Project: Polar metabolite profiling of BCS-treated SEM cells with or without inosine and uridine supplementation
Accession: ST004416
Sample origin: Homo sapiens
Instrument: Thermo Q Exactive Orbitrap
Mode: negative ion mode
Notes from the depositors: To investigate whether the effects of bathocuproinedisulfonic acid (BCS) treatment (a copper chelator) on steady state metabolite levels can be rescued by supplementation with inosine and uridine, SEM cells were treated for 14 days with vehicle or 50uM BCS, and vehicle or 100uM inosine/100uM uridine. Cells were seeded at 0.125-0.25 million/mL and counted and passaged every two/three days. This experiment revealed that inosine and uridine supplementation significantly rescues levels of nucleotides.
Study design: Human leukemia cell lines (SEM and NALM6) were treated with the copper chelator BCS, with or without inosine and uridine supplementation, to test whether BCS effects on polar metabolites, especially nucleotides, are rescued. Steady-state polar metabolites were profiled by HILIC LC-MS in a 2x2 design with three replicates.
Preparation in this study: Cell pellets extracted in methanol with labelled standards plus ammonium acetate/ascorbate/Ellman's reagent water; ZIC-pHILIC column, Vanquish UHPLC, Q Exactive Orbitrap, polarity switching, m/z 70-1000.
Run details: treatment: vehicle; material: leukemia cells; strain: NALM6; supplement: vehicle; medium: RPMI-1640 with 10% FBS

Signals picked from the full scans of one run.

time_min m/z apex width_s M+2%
2.46 137.062 1.4e5 6 -
2.48 805.988 2.7e5 9 -
2.48 213.965 1.7e5 8 -
2.48 327.180 1.6e5 24 -
2.48 313.165 1.4e5 18 -
2.48 241.036 1.3e5 6 -
2.48 155.073 1.3e5 8 -
2.48 224.978 1.1e5 15 -
2.50 241.120 2.4e5 18 -
2.50 214.986 1.9e5 25 -
2.50 135.972 1.9e5 16 -
2.50 115.005 1.5e5 25 -
2.50 673.369 1.2e5 9 -
2.52 648.983 8.7e5 25 -
2.52 192.068 4.5e5 15 -
2.52 199.008 3.2e5 8 -
2.52 682.015 3.0e5 14 -
2.52 75.009 2.2e5 26 -
2.52 364.061 2.1e5 16 -
2.52 159.104 2.1e5 28 -
2.52 185.988 1.7e5 22 -
2.52 139.024 1.5e5 12 -
2.52 158.128 1.4e5 20 -
2.54 381.981 1.6e6 15 -
2.54 135.031 1.2e6 38 -
2.54 137.026 3.0e5 16 -
2.54 187.062 2.8e5 16 -
2.54 229.145 2.6e5 18 -
2.54 71.890 2.4e5 17 -
2.54 806.991 2.2e5 5 -
2.54 151.041 1.6e5 13 -
2.54 129.032 1.6e5 14 -
2.54 181.017 1.5e5 12 -
2.54 133.013 1.2e5 7 -
2.54 86.025 1.2e5 23 -
2.56 182.988 4.7e5 15 -
2.56 736.177 1.8e5 13 -
2.56 776.552 1.7e5 18 -
2.56 306.967 1.5e5 5 -
2.56 213.079 1.2e5 17 -
2.58 647.990 1.8e6 28 -
2.58 166.055 3.3e5 54 -
2.58 101.061 3.1e5 17 -
2.58 106.042 2.8e5 10 -
2.58 171.067 2.5e5 32 -
2.58 93.035 2.4e5 15 -
2.58 181.027 1.8e5 20 -
2.58 109.042 1.7e5 25 -
2.58 229.164 1.5e5 12 -
2.58 193.053 1.3e5 9 -
2.58 269.249 1.2e5 12 -
2.60 126.021 1.7e5 13 -
2.60 868.575 1.6e5 15 -
2.60 269.212 1.3e5 13 -
2.60 120.010 1.2e5 7 -
2.60 448.306 1.1e5 13 -
2.61 186.115 1.1e6 17 -
2.61 115.041 4.5e5 12 -
2.61 310.003 3.4e5 14 -
2.61 101.025 2.0e5 32 -
2.61 157.052 1.9e5 8 -
2.61 178.052 1.8e5 15 -
2.61 185.156 1.8e5 13 -
2.61 200.003 1.7e5 7 -
2.61 614.061 1.5e5 8 -
2.61 154.997 1.5e5 8 -
2.61 184.992 1.3e5 8 -
2.61 244.156 1.2e5 17 -
2.61 795.560 1.1e5 12 -
2.63 180.989 6.3e5 29 -
2.63 147.021 5.8e5 31 -
2.63 170.003 5.6e5 13 -
2.63 378.986 5.5e5 10 -
2.63 223.986 2.4e5 25 -
2.63 172.000 2.2e5 15 -
2.63 143.073 1.8e5 30 -
2.63 127.078 1.4e5 21 -
2.63 237.125 1.2e5 15 -
2.63 398.951 1.1e5 14 -
2.65 734.009 5.0e5 15 24
2.65 228.023 2.1e5 9 -
2.65 379.198 2.0e5 15 -
2.65 242.020 1.2e5 9 -
2.65 230.995 1.1e5 8 -
2.65 98.967 1.1e5 15 -
2.67 173.047 1.4e5 14 -
2.69 138.987 1.7e6 8 -
2.69 397.947 1.0e6 21 -
2.69 150.991 4.2e5 24 -
2.69 399.943 1.7e5 14 -
2.69 149.002 1.6e5 7 -
2.69 244.046 1.6e5 13 -
2.69 229.036 1.6e5 8 -
2.69 845.580 1.5e5 17 -
2.69 255.124 1.2e5 13 -
2.71 364.990 8.3e5 9 -
2.71 446.971 7.4e5 16 -
2.71 91.022 5.9e5 12 -
2.71 149.999 5.6e5 32 -
2.71 89.024 4.5e5 49 -
2.71 368.966 2.1e5 10 -
2.71 219.042 1.7e5 13 -
2.73 181.993 4.0e5 17 -
2.73 413.942 3.3e5 22 -
2.73 135.972 1.7e5 8 -
2.73 153.032 1.7e5 16 -
2.73 85.029 1.5e5 21 -
2.73 533.992 1.5e5 8 -
2.73 201.983 1.4e5 13 -
2.73 221.155 9.5e4 13 -
2.75 121.031 1.8e6 15 -
2.75 353.049 8.8e5 10 -
2.75 134.049 6.2e5 18 -
2.75 227.104 1.5e5 10 -
2.75 261.996 1.4e5 7 -
2.75 378.812 1.3e5 6 -
2.75 139.995 1.3e5 17 -
2.75 199.991 1.0e5 8 -
2.77 176.040 4.3e5 15 -
2.77 122.008 3.2e5 24 -
2.77 442.932 2.9e5 13 -
2.77 94.996 1.8e5 14 -
2.77 220.019 1.6e5 20 -
2.77 743.545 1.3e5 7 -
2.79 322.981 2.8e5 15 -
2.79 137.037 1.9e5 20 -
2.79 142.052 1.4e5 18 -
2.81 83.014 1.1e6 10 -
2.81 277.943 5.7e5 9 -
2.81 150.003 5.3e5 30 -
2.81 161.991 4.3e5 28 -
2.81 111.010 3.8e5 36 -
2.81 245.972 2.5e5 9 -
2.81 195.004 1.7e5 10 -
2.81 88.004 1.4e5 23 -
2.83 144.031 3.0e5 14 -
2.83 354.052 2.1e5 9 -
2.83 165.998 1.2e5 10 -
2.85 152.973 7.4e5 21 -
2.85 120.010 2.4e5 7 -
2.85 308.959 2.4e5 6 -
2.85 177.032 2.1e5 33 -
2.85 165.021 1.6e5 21 -
2.86 155.987 1.3e6 14 -
2.86 154.016 4.8e5 49 -
2.86 183.013 2.8e5 15 -
2.86 87.045 1.7e5 12 -
2.88 854.887 1.8e6 12 40
2.88 430.927 1.5e6 15 -
2.88 426.698 4.6e5 7 -
2.88 430.940 4.6e5 6 -
2.88 427.170 4.3e5 8 -
2.88 260.923 3.3e5 15 -
2.88 124.013 2.2e5 6 -
2.88 200.003 2.1e5 9 -
2.90 151.965 7.6e5 22 -
2.90 94.996 5.0e5 12 -
2.90 106.737 4.9e5 14 -
2.90 216.934 3.2e5 9 -
2.92 139.990 1.2e6 6 -
2.92 141.956 7.1e5 13 -
2.92 275.987 3.2e5 13 -
2.94 294.960 1.7e6 29 -
2.94 426.961 1.4e6 7 -
2.94 426.898 5.3e5 13 -
2.94 844.897 4.3e5 9 -
2.94 722.162 3.9e5 8 -
2.94 98.991 2.8e5 10 -
2.94 111.988 2.7e5 8 -
2.94 136.991 2.0e5 8 -
2.96 155.990 3.0e5 7 -
2.98 274.985 1.7e6 15 -
2.98 185.961 1.5e6 20 -
2.98 125.999 4.2e5 11 -
3.00 293.968 1.6e6 25 -
3.00 153.990 1.0e6 8 -
3.00 394.915 7.8e5 7 -
3.00 383.951 7.3e5 13 -
3.00 108.996 5.8e5 9 -
3.00 156.997 4.3e5 9 -
3.02 108.977 5.8e5 8 -
3.04 114.970 1.7e6 20 -
3.04 92.014 8.4e5 18 -
3.04 394.750 7.4e5 10 -
3.06 153.989 1.5e6 9 -
3.06 153.008 1.1e6 18 -
3.06 825.913 8.0e5 10 -
3.06 190.971 7.8e5 15 -
3.06 113.962 6.2e5 7 -
3.06 153.068 5.6e5 10 -
3.06 91.438 3.5e5 11 -
3.08 416.947 1.8e6 18 -
3.08 88.106 6.1e5 7 -
3.09 152.984 1.7e6 18 -
3.09 492.932 1.7e6 20 -
3.09 340.953 1.3e6 7 -
3.09 200.957 8.7e5 15 -
3.09 721.159 8.6e5 21 -
3.11 150.987 8.5e5 15 -
3.13 153.990 1.7e6 9 -
